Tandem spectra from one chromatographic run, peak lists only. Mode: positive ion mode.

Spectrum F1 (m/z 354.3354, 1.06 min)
Product m/z	57.0696	67.0477	81.0720	88.0708	89.0586	106.0849	261.0102	274.2693	274.2832	336.3331
intensity	33	33	67	67	33	33	33	33	33	100

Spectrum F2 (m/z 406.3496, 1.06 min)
Product m/z	146.1105	172.1243	256.2577	282.2482	300.2880	344.3017	344.3226	354.3315	388.3389	406.3460
intensity	5	5	16	5	44	16	38	5	5	100

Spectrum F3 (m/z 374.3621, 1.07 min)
Product m/z	88.0708	89.0587	133.0842	284.2823	312.3013	312.3237	312.3460	326.3373	340.3525	358.3611
intensity	5	10	5	5	5	28	5	5	10	100

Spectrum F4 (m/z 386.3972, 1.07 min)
Product m/z	87.0386	87.0478	88.0682	89.0573	368.3871
intensity	100	100	100	100	100

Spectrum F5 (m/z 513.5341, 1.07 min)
Product m/z	45.0322	89.0560	133.0809	228.2180	228.2328	256.2623	257.2823	284.3036
intensity	9	18	9	9	18	100	9	86

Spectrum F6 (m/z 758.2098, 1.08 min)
Product m/z	184.0722	281.0551	355.0462	355.0701	429.1050	503.1110	756.1866	758.2012
intensity	100	8	3	3	3	7	3	5

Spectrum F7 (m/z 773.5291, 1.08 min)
Product m/z	184.0703	185.0726	631.5518	714.4579	730.5066	758.5339	758.5533
intensity	100	30	10	10	10	10	10

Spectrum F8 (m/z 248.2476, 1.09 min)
Product m/z	41.0362	44.0475	45.0313	57.0632	70.0645	71.0845	72.0402	86.9875	89.0772	248.2480
intensity	12	12	12	12	24	12	12	12	24	100

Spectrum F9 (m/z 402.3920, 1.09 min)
Product m/z	45.0303	59.0482	89.0547	120.0615	133.0890	340.3447	340.3810	358.3610	366.3509	402.3929
intensity	6	6	12	12	6	24	12	91	12	100

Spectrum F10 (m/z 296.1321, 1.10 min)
Product m/z	59.0471	87.0439	95.0851	136.0575	136.0706	149.0262	150.0710	150.0813	164.0901
intensity	50	50	50	50	50	100	100	100	50

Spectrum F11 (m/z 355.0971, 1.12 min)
Product m/z	109.0273	141.0693	152.9960	169.0684	181.0646	197.0575	257.0952	261.0193	273.0930	274.1041
intensity	3	7	11	5	4	9	6	100	9	10

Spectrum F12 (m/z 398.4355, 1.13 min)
Product m/z	120.0646	198.0490	230.2433	283.2525	336.3125	336.3280	336.3460	374.3609	374.3881
intensity	50	50	50	50	50	50	50	100	100

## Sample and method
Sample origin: Homo sapiens
Instrument: ABI Sciex 6600 TripleTOF
Study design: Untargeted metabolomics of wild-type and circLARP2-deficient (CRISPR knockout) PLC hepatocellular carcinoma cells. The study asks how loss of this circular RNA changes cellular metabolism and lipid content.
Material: Cultured cells
Strain: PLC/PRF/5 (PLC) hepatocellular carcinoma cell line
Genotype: wild type
This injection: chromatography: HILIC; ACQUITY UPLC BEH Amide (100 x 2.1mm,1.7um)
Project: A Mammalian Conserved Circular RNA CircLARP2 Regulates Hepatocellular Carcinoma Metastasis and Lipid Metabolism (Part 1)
